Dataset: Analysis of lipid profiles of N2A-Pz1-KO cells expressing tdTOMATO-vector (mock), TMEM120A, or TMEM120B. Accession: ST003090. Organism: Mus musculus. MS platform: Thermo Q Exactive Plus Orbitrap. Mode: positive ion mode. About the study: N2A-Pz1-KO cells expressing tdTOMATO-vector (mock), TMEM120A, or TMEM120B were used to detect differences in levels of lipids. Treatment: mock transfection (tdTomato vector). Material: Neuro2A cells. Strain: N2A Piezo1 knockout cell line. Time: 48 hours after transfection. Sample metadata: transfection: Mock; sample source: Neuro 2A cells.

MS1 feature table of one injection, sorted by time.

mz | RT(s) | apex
804.6094 | 769 | 1.4e5
911.5631 | 769 | 1.2e5
933.5445 | 769 | 1.2e5
783.5497 | 769 | 1.1e5
692.6175 | 769 | 4.6e5
801.5494 | 769 | 3.9e5
791.6252 | 769 | 1.8e5
638.4329 | 769 | 1.6e5
680.6173 | 769 | 1.2e5
323.2937 | 769 | 9.8e4
369.3507 | 769 | 7.9e4
340.3203 | 770 | 1.9e5
439.3926 | 770 | 1.0e5
478.4246 | 770 | 8.7e4
794.5888 | 770 | 3.9e5
806.5891 | 770 | 1.4e5
367.3563 | 770 | 7.9e4
739.6491 | 770 | 7.6e4
764.5784 | 771 | 6.6e5
779.5401 | 771 | 4.7e5
794.5524 | 771 | 3.9e5
869.5925 | 771 | 2.3e5
776.2948 | 771 | 2.2e5
891.2997 | 771 | 1.5e5
698.5552 | 771 | 1.5e5
719.5675 | 771 | 9.8e4
402.3570 | 771 | 8.5e4
416.2422 | 771 | 7.8e4
679.4477 | 771 | 7.7e4
964.6827 | 771 | 7.6e4
792.6292 | 771 | 7.6e4
492.4402 | 771 | 6.0e5
890.5725 | 771 | 2.7e5
651.5335 | 771 | 2.3e5
765.5347 | 771 | 1.6e5
534.4872 | 771 | 1.4e5
908.6009 | 771 | 1.1e5
988.6828 | 771 | 1.0e5
470.3678 | 771 | 8.9e4
871.6292 | 771 | 8.6e4
1136.7112 | 771 | 8.3e4
1024.6761 | 771 | 8.0e4
536.6119 | 771 | 7.8e4
910.5992 | 772 | 5.8e5
366.3722 | 772 | 5.3e5
432.4038 | 772 | 1.5e5
697.9286 | 772 | 1.4e5
931.5259 | 772 | 1.4e5
506.4561 | 772 | 8.4e4
714.5040 | 772 | 1.1e5
717.9240 | 772 | 1.1e5
822.5839 | 772 | 9.6e4
411.4301 | 772 | 8.9e4
604.5141 | 772 | 8.7e4
423.3248 | 772 | 8.2e4
829.5819 | 772 | 7.8e4
469.3643 | 773 | 2.5e5
508.4717 | 773 | 1.9e5
708.4379 | 773 | 1.6e5
751.5470 | 773 | 1.0e5
832.5690 | 774 | 3.0e5
704.2375 | 774 | 1.7e5
528.4978 | 774 | 2.0e5
393.3911 | 774 | 8.4e4
454.3881 | 774 | 7.5e4
570.4629 | 775 | 2.1e5
588.4824 | 775 | 1.8e5
342.3075 | 775 | 1.0e5
479.4926 | 775 | 8.7e4
727.5733 | 775 | 7.5e4
823.5676 | 775 | 3.6e5
734.5678 | 775 | 2.7e5
662.4743 | 775 | 2.0e5
615.5337 | 775 | 1.9e5
445.4073 | 775 | 1.5e5
820.5680 | 775 | 1.3e5
652.5370 | 775 | 1.2e5
577.4986 | 775 | 1.0e5
473.4387 | 775 | 8.1e4
686.5531 | 776 | 1.8e5
875.5632 | 776 | 1.2e5
791.5504 | 776 | 1.1e5
752.5795 | 776 | 1.0e5
395.3876 | 776 | 8.5e4
605.3942 | 776 | 4.7e5
839.5499 | 776 | 2.6e5
736.5840 | 776 | 2.5e5
851.5611 | 776 | 2.1e5
412.4140 | 776 | 1.4e5
918.6853 | 776 | 1.4e5
563.5389 | 776 | 1.3e5
462.1456 | 776 | 1.2e5
616.8867 | 776 | 1.1e5
912.6054 | 776 | 9.9e4
698.4303 | 776 | 9.4e4
529.5013 | 776 | 8.0e4
814.5216 | 776 | 7.7e4
858.5237 | 777 | 5.5e5
427.3774 | 777 | 5.3e5
862.6233 | 777 | 4.8e5
913.5793 | 777 | 3.6e5
341.3042 | 777 | 2.8e5
591.5335 | 777 | 1.5e5
716.5764 | 777 | 1.1e5
772.5460 | 777 | 1.1e5
776.5189 | 777 | 9.8e4
884.6029 | 777 | 9.7e4
796.5469 | 777 | 8.7e4
589.4861 | 777 | 7.9e4
493.5083 | 777 | 7.5e4
777.5629 | 777 | 5.6e5
444.4039 | 777 | 5.2e5
653.5492 | 777 | 4.6e5
552.5061 | 777 | 1.0e5
415.3773 | 777 | 1.0e5
613.5672 | 777 | 1.0e5
500.4664 | 777 | 9.7e4
805.6048 | 777 | 8.9e4
514.4822 | 778 | 2.7e5
670.6239 | 778 | 1.8e5
893.5924 | 778 | 1.8e5
1154.7485 | 778 | 1.6e5
622.4797 | 778 | 1.5e5
817.5763 | 778 | 1.3e5
779.5688 | 778 | 8.4e4
741.5419 | 778 | 7.9e4
863.6262 | 778 | 2.8e5
392.3878 | 778 | 2.3e5
667.5091 | 778 | 1.9e5
544.4717 | 778 | 1.1e5
760.5558 | 778 | 1.1e5
790.5475 | 779 | 6.1e5
367.3563 | 779 | 1.2e5
857.5708 | 779 | 9.1e4
611.5597 | 779 | 8.0e4
594.4846 | 779 | 7.7e4
752.5187 | 779 | 6.8e5
790.5938 | 779 | 3.4e5
850.5579 | 779 | 2.9e5
715.5735 | 779 | 2.5e5
826.5581 | 779 | 2.4e5
799.5454 | 779 | 2.3e5
935.5606 | 779 | 2.1e5
736.4897 | 779 | 1.8e5
616.3852 | 779 | 1.5e5
825.5598 | 779 | 1.3e5
817.6414 | 779 | 1.0e5
781.5751 | 779 | 9.1e4
653.9985 | 779 | 8.5e4
430.4610 | 779 | 8.3e4
670.4667 | 779 | 7.9e4
538.5185 | 780 | 6.1e5
778.5651 | 780 | 2.5e5
759.5512 | 780 | 2.3e5
614.4976 | 780 | 1.8e5
778.5944 | 780 | 1.7e5
531.4068 | 780 | 1.4e5
573.6071 | 780 | 1.3e5
526.4824 | 780 | 1.1e5
814.5931 | 780 | 7.7e4
719.9413 | 780 | 4.9e5
709.5362 | 780 | 2.7e5
712.4894 | 780 | 2.4e5
512.4666 | 780 | 1.5e5
426.3650 | 780 | 1.5e5
441.3929 | 780 | 1.3e5
1138.7535 | 780 | 1.1e5
864.6296 | 780 | 9.4e4
614.5704 | 780 | 7.8e4
733.4506 | 781 | 2.6e5
367.3199 | 781 | 1.9e5
791.5974 | 781 | 1.6e5
470.4196 | 781 | 1.4e5
688.4903 | 781 | 4.2e5
740.5192 | 781 | 2.1e5
919.6079 | 781 | 8.6e4
426.4296 | 781 | 7.8e4
666.5058 | 782 | 5.0e5
469.3280 | 782 | 3.4e5
777.5455 | 782 | 3.3e5
861.5437 | 782 | 3.2e5
780.5724 | 782 | 2.4e5
841.5664 | 782 | 2.0e5
618.4018 | 782 | 1.2e5
697.4776 | 782 | 9.4e4
732.9490 | 782 | 3.4e5
640.4418 | 782 | 1.6e5
936.5636 | 782 | 1.1e5
770.5294 | 782 | 1.1e5
592.5370 | 782 | 7.9e4
803.5783 | 783 | 2.9e5
868.6252 | 783 | 2.8e5
856.5889 | 783 | 2.4e5
856.5666 | 783 | 1.6e5
656.4877 | 783 | 9.7e4
729.5686 | 783 | 9.3e4
776.5415 | 783 | 6.9e5
425.3615 | 783 | 5.3e5
860.5397 | 783 | 4.4e5
810.6195 | 783 | 2.5e5
